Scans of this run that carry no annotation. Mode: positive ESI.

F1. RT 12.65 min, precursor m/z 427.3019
90.975 8
133.978 3
140.072 2
158.966 4
162.999 6
233.106 2
263.106 3
263.183 3
370.778 3
381.299 5
384.987 3
385.229 10
386.234 4
386.973 7
391.214 3
403.220 3
420.975 3
425.226 6
425.283 3
427.302 100

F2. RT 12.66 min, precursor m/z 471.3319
126.131 3
138.913 5
164.922 3
204.991 2
208.893 3
223.098 3
230.942 2
252.874 2
257.059 3
300.100 3
305.181 2
305.205 3
310.256 2
331.218 3
343.756 3
402.940 3
405.947 2
411.311 2
412.937 3
417.964 3
425.331 2
471.329 100

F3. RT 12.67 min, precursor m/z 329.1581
96.924 9
158.965 13
185.985 14
186.087 7
188.973 10
212.884 13
232.857 9
235.899 10
248.853 8
253.132 8
262.874 11
263.885 7
280.906 8
281.912 12
283.153 7
284.825 8
284.896 7
284.992 7
290.828 7
300.973 7
327.275 10
329.156 100

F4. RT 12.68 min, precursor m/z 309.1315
80.949 30
82.068 9
82.944 6
95.079 8
140.067 15
140.908 7
141.068 11
142.895 6
158.912 4
194.023 7
209.117 5
211.872 5
243.942 5
249.915 7
250.972 7
268.957 5
270.277 10
286.908 5
306.912 8
309.129 100

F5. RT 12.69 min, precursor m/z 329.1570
90.978 7
140.107 9
158.963 23
177.084 11
226.879 7
229.064 7
235.890 18
236.894 9
244.117 10
252.114 8
255.897 7
259.892 10
263.888 23
264.911 15
281.911 10
282.908 9
283.158 15
288.939 7
298.283 10
327.173 13
327.285 8
329.160 100

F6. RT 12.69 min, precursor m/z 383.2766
80.948 8
128.108 12
135.002 6
140.065 9
187.029 7
198.186 7
209.133 10
212.982 10
218.916 5
242.847 7
304.975 6
308.247 5
337.209 6
338.331 7
341.187 13
343.254 8
363.337 7
365.286 12
379.382 6
381.248 7
381.332 7
383.279 100

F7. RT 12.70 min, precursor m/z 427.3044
80.948 3
90.975 5
139.074 4
175.037 5
222.198 6
258.890 5
263.156 4
313.158 3
335.204 6
348.109 6
362.951 4
365.984 4
380.843 5
385.892 7
403.483 4
418.846 7
425.056 6
425.132 6
425.214 9
425.323 5
425.377 4
427.300 100

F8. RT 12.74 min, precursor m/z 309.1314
95.086 7
109.097 7
133.081 8
139.112 10
140.902 17
151.149 9
181.872 10
192.889 8
223.061 7
268.304 9
280.128 7
290.972 9
306.275 7
307.140 9
309.132 100

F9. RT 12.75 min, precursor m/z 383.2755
80.951 3
87.043 7
109.090 9
190.889 5
216.915 9
308.924 4
311.241 4
315.961 7
341.817 7
380.464 5
381.260 10
381.305 5
383.279 100

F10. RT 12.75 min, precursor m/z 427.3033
80.946 7
82.944 5
90.979 6
184.029 4
190.965 4
249.147 2
261.227 3
295.002 4
309.124 3
356.983 3
364.327 4
385.183 3
386.240 3
421.947 2
425.228 5
425.286 11
427.304 100

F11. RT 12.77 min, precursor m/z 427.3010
82.942 4
90.964 3
107.958 5
180.998 4
190.889 5
200.865 8
206.894 5
208.912 4
217.892 10
281.249 4
312.903 4
359.235 4
365.190 5
382.985 4
402.998 3
407.340 5
409.181 4
424.807 5
425.175 4
425.229 7
425.286 4
427.303 100

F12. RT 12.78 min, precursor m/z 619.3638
265.937 4
283.083 4
311.260 4
331.194 4
331.949 4
335.335 4
363.191 4
375.242 4
399.226 4
446.252 4
559.444 4
559.518 33
560.523 11
573.373 8
574.358 8
612.914 4
616.444 4
616.591 9
617.355 5
617.406 16
617.477 6
619.362 100

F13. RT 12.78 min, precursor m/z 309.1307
80.944 6
138.913 8
167.073 11
172.983 8
179.178 13
217.166 13
246.268 10
307.154 9
307.206 10
309.133 100

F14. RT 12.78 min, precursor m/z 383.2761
80.949 8
83.048 6
87.042 7
137.131 6
138.904 5
214.946 5
216.064 6
216.920 9
221.097 7
232.998 7
245.089 8
265.251 6
296.997 7
312.949 6
314.867 5
338.347 14
342.119 6
344.960 8
381.143 10
381.192 7
381.255 18
383.277 100

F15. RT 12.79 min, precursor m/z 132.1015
86.098 94
88.002 30
97.010 100
110.009 31
111.016 36
116.975 27
120.025 39
121.021 30
121.967 49
123.967 20

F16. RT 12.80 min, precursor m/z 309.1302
80.946 17
82.946 16
140.067 11
140.902 7
228.879 8
235.012 12
265.943 10
268.998 11
270.282 17
303.842 5
306.162 9
307.152 22
307.189 18
309.131 100

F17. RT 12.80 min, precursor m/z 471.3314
80.947 9
171.005 3
243.028 5
256.824 2
299.927 3
306.816 4
337.121 3
352.792 4
362.729 4
423.334 3
432.959 3
455.350 3
468.389 3
469.126 3
469.298 4
469.328 4
471.331 100

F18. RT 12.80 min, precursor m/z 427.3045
80.946 4
85.062 7
90.974 18
107.079 9
159.029 4
194.086 5
196.868 5
216.920 5
261.018 7
301.005 6
310.840 5
319.103 6
335.818 3
399.686 3
412.371 5
422.933 4
423.218 3
425.225 7
425.281 11
425.367 13
425.446 5
427.303 100

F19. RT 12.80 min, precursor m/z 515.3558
80.947 4
124.084 4
161.012 4
176.150 4
182.875 5
196.867 4
217.017 7
249.061 5
347.075 4
357.261 4
364.083 5
367.142 4
370.183 5
391.090 4
432.981 4
446.960 5
453.032 4
470.308 4
470.992 4
513.019 4
513.265 4
515.357 100

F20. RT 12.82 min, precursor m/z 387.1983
83.083 2
90.977 5
182.893 5
216.917 2
218.928 7
251.115 3
258.927 3
295.184 4
304.959 5
309.169 5
316.752 4
323.957 4
339.248 4
341.157 4
341.189 17
346.001 4
351.389 4
384.183 3
385.008 3
385.038 4
385.260 48
387.197 100

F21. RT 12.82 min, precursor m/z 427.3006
80.948 2
120.985 4
174.014 4
184.879 4
216.902 4
239.136 3
262.026 3
310.835 4
359.867 3
372.157 3
393.225 2
395.010 3
402.958 3
418.135 4
424.674 2
425.216 5
425.291 8
427.304 100

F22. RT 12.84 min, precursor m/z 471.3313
90.974 3
95.085 4
107.009 5
115.967 3
163.035 4
179.019 3
203.135 6
246.803 3
256.829 3
275.874 3
308.820 3
329.094 4
334.801 3
339.152 3
422.994 5
423.965 3
425.285 4
428.761 4
444.806 3
451.979 3
469.037 3
471.331 100

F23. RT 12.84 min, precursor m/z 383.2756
80.947 16
87.041 7
91.972 7
99.115 6
177.051 5
195.125 6
199.080 4
203.123 5
216.932 7
221.221 5
247.120 4
254.980 13
270.071 6
298.979 8
327.021 4
338.329 5
340.356 4
341.210 6
381.253 4
381.297 5
381.319 7
383.277 100

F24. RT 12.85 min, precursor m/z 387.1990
99.071 5
174.022 4
175.955 6
184.864 5
190.898 4
204.928 6
207.059 5
216.904 6
216.926 9
217.046 6
279.151 4
283.156 6
284.813 6
319.277 5
327.005 5
329.157 4
341.192 23
358.891 5
385.208 8
385.253 27
385.288 12
387.200 100

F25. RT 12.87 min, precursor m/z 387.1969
80.948 4
82.942 4
90.976 3
121.097 5
184.890 3
198.875 4
216.920 14
218.911 3
292.214 5
302.832 3
304.970 3
341.194 13
342.201 6
345.007 6
349.188 5
381.772 3
384.256 4
385.134 4
385.258 49
385.312 6
387.196 100

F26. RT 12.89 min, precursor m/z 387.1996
80.948 19
129.048 6
154.987 4
170.999 5
184.884 4
187.103 6
190.902 5
201.163 5
216.919 5
226.217 6
283.148 4
295.183 5
341.202 4
341.962 7
343.197 6
344.996 7
345.975 6
351.315 5
385.219 19
385.253 46
385.289 22
387.198 100

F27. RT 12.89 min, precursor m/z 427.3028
80.947 3
90.979 7
140.070 3
144.008 3
203.037 5
220.841 4
222.878 8
256.817 3
281.140 5
291.057 7
366.992 3
368.445 6
385.190 4
388.072 3
399.189 6
403.101 5
425.220 6
425.353 5
425.681 3
427.302 100

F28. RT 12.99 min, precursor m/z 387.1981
80.948 7
82.943 3
175.032 4
179.027 2
215.029 3
216.925 4
269.206 3
277.191 4
283.145 6
294.259 5
295.050 2
321.151 4
331.220 5
341.191 8
366.893 3
385.259 18
387.199 100

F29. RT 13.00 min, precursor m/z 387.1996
80.947 9
90.976 4
190.878 4
216.927 7
218.770 5
221.048 5
226.966 6
257.007 6
321.050 5
327.121 4
339.356 5
340.320 3
341.174 5
342.783 5
384.975 4
385.210 5
385.250 39
387.198 100

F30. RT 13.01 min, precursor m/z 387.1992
80.948 7
82.943 4
90.978 6
200.979 4
216.923 8
234.093 3
237.132 5
283.145 3
287.130 4
299.704 4
302.958 3
303.967 5
304.969 5
337.091 5
341.156 5
341.191 3
342.181 4
352.679 4
385.142 4
385.199 4
385.263 47
387.196 100

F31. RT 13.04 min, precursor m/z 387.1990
80.947 9
164.859 5
191.064 3
211.061 4
216.929 10
219.056 5
226.947 5
240.158 5
249.261 6
252.968 4
268.889 6
270.948 6
273.019 4
341.199 20
349.104 6
349.258 4
384.762 3
385.161 4
385.211 15
385.256 63
385.299 12
387.199 100

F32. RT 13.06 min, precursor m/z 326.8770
90.975 81
115.948 14
158.961 100
202.046 20
216.925 16
221.126 15
228.892 22
235.900 13
235.923 18
243.876 23
251.911 23
256.945 21
262.877 14
263.903 18
264.880 24
280.902 14
283.317 19
284.990 21
285.129 11
287.155 16
310.225 18
325.241 15

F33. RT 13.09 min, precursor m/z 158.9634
90.974 100
92.980 4
112.951 9
116.080 12

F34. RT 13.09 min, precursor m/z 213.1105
130.059 83
130.087 71
135.079 49
170.191 100
170.928 63

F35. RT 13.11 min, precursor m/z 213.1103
75.053 5
117.060 9
130.085 27
145.078 6
189.081 9
213.111 100

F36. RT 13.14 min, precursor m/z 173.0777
128.104 6
130.055 11
133.930 13
173.076 100

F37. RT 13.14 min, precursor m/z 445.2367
107.967 10
216.925 6
226.943 4
242.843 4
258.980 4
271.167 5
273.089 5
307.160 3
354.251 3
376.926 4
399.230 13
400.146 4
402.978 3
404.974 3
415.212 3
427.305 4
437.811 3
443.045 3
443.253 5
443.290 20
443.326 8
445.241 100

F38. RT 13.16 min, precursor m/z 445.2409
80.946 13
90.976 4
106.056 6
148.981 5
156.974 5
162.996 5
189.052 4
238.877 5
260.986 5
278.805 9
330.979 5
341.184 7
353.228 4
353.672 6
378.825 6
379.146 4
380.993 4
399.236 17
443.284 5
443.341 18
443.428 4
445.241 100

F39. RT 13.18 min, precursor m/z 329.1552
75.055 10
85.104 12
90.975 17
95.017 7
99.081 7
132.986 7
135.002 17
147.006 8
167.120 7
244.038 8
263.859 7
263.892 6
264.893 6
271.150 9
281.897 17
282.277 8
283.142 9
286.312 7
288.159 9
303.912 7
327.247 7
329.158 100

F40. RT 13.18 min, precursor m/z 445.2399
80.949 10
107.967 4
146.909 6
191.030 5
206.881 3
216.913 5
259.039 4
297.179 4
308.927 3
337.205 3
349.951 4
375.968 3
378.994 3
379.066 3
399.240 18
420.981 3
442.993 4
443.245 4
443.289 6
443.330 15
443.370 6
445.240 100

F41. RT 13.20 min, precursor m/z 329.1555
90.976 5
135.000 9
232.886 4
244.843 4
262.887 4
263.142 2
263.897 4
266.894 5
268.996 3
271.234 6
283.152 5
284.899 2
287.163 4
327.185 5
327.220 5
327.241 4
327.384 6
329.158 100

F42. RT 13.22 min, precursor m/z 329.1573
77.901 5
90.977 14
119.061 4
134.999 4
158.971 4
212.877 6
217.881 4
225.108 6
231.879 3
235.893 3
240.878 7
246.877 5
260.949 7
265.886 3
268.995 6
283.150 12
284.160 5
303.084 5
304.998 5
315.853 7
327.383 5
329.159 100

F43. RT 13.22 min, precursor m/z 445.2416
90.979 5
107.968 7
158.964 4
208.886 4
210.875 6
218.924 4
257.074 4
266.096 5
284.909 4
316.849 4
333.069 4
342.766 4
399.230 8
399.253 7
399.340 4
402.068 6
403.238 7
404.984 8
438.008 6
443.260 7
443.323 10
445.240 100

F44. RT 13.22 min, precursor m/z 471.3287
80.947 8
93.070 4
133.089 7
167.036 4
172.985 4
184.881 5
188.046 4
216.928 5
217.075 4
226.945 4
302.068 5
306.897 3
311.169 4
339.152 5
397.237 6
421.022 3
424.330 4
429.268 3
439.810 4
469.318 4
469.406 5
471.332 100

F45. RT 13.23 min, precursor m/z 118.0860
74.940 7
77.935 5
118.084 100

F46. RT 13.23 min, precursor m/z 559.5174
80.945 2
115.963 3
118.958 4
156.946 3
180.113 2
196.864 3
200.954 3
207.884 3
215.146 4
295.085 3
318.796 4
339.217 3
352.897 3
359.153 2
360.925 2
396.901 3
397.059 4
412.926 3
492.964 3
556.373 6
557.402 9
559.515 100

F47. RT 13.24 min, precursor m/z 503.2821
91.054 5
107.968 5
202.993 5
216.930 6
263.862 5
305.066 5
334.217 4
347.338 4
399.223 4
411.255 4
419.985 6
428.957 3
457.274 9
458.286 7
462.972 3
463.358 3
485.333 4
500.401 3
501.008 3
501.333 15
501.465 4
503.287 100

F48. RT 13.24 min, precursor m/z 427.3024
115.963 5
132.989 4
133.974 3
135.006 5
166.919 4
189.143 5
192.080 4
194.988 5
226.956 4
228.095 4
258.892 12
268.943 3
277.828 5
295.067 4
386.992 6
387.192 6
407.937 4
424.930 5
425.208 4
425.235 4
425.280 3
427.304 100

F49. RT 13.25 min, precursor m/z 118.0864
94.944 5
118.086 100

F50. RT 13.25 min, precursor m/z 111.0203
97.009 13
100.016 19
100.952 13
106.016 100
107.859 15
109.016 51

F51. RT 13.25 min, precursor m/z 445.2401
80.949 12
89.056 3
107.965 11
183.064 4
199.072 3
203.108 4
207.075 6
231.064 5
237.963 4
244.844 3
290.957 5
313.831 4
331.095 5
341.194 6
381.306 3
399.234 10
442.281 4
443.054 4
443.263 7
443.301 10
443.334 11
445.241 100

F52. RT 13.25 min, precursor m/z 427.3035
90.976 12
101.074 4
140.897 4
158.959 5
190.880 4
208.887 3
215.057 3
235.100 4
242.857 4
256.891 3
258.893 4
288.958 4
290.835 4
305.172 4
363.119 2
381.256 4
385.237 3
388.255 3
424.461 3
425.217 7
425.281 7
427.304 100

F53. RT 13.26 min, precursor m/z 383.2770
80.943 7
87.043 19
123.039 8
203.127 12
216.930 12
278.794 5
341.191 7
381.193 8
381.258 6
381.325 15
383.273 100

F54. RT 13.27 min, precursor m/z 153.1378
84.080 6
110.067 5
111.083 6
124.077 4
153.137 100

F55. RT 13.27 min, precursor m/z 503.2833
151.146 3
163.074 3
165.932 4
204.985 3
253.105 4
253.138 3
294.986 4
301.144 4
307.997 3
336.988 3
377.905 2
385.283 3
406.708 5
412.260 3
415.239 3
432.132 3
457.271 12
501.272 3
501.318 7
501.347 7
501.470 3
503.285 100

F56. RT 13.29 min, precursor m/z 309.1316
80.947 13
126.088 5
139.039 10
172.980 7
226.947 6
235.102 10
239.125 5
245.067 7
251.009 6
264.736 4
269.299 10
290.179 7
307.113 4
309.128 100

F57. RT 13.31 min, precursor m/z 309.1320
82.946 24
140.944 7
173.134 8
175.038 8
190.902 10
241.901 7
252.965 8
261.150 11
267.131 11
270.277 23
289.854 5
293.168 10
307.187 6
307.214 13
309.129 100

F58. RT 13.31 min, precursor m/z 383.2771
80.949 5
85.008 7
87.043 6
114.909 10
118.836 10
148.940 5
190.892 5
216.921 30
224.066 7
227.996 8
237.147 5
252.898 10
309.862 7
325.046 6
340.959 5
341.198 12
354.860 6
365.218 6
365.272 5
381.152 6
381.250 5
383.276 100

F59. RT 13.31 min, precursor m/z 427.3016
90.974 4
91.975 5
107.965 4
108.984 4
127.106 3
181.100 5
190.880 5
190.903 4
197.003 5
210.885 4
222.088 5
225.071 4
254.867 4
287.012 4
287.966 5
382.097 5
383.286 5
392.017 5
411.296 5
425.210 9
425.300 6
427.304 100

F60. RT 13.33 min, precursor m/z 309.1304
80.946 23
82.944 7
83.079 8
107.969 9
109.098 12
137.099 11
140.906 13
172.965 7
175.035 9
184.883 15
217.086 9
241.958 5
251.016 12
309.129 100

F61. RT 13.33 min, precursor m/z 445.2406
80.948 6
107.968 3
158.965 5
162.902 5
175.027 3
206.898 5
208.866 4
216.913 3
261.037 3
262.992 4
277.910 3
317.011 4
374.912 3
377.054 4
399.234 15
399.285 4
400.246 3
442.274 4
442.867 6
443.291 12
443.328 13
445.241 100

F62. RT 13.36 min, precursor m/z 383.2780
80.946 5
87.045 11
121.960 6
162.011 5
203.125 7
212.200 7
213.107 6
214.062 6
216.922 14
217.051 6
218.915 5
245.099 9
247.032 5
298.978 6
309.208 5
337.332 7
339.872 6
341.192 7
344.290 9
381.187 5
381.250 8
383.277 100

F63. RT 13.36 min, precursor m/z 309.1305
80.948 13
90.967 7
140.901 12
171.995 9
175.031 10
221.120 13
262.883 7
268.012 6
307.111 7
309.130 100

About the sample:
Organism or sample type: Mus musculus
Acquired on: Bruker impact HD (Q-TOF)
Preparation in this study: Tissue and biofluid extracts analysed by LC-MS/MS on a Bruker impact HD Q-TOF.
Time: embryonic day 17.5
Treatment: saline (vehicle control)
Data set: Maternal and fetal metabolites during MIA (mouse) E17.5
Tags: Microbiome, pregnancy, fetomaternal
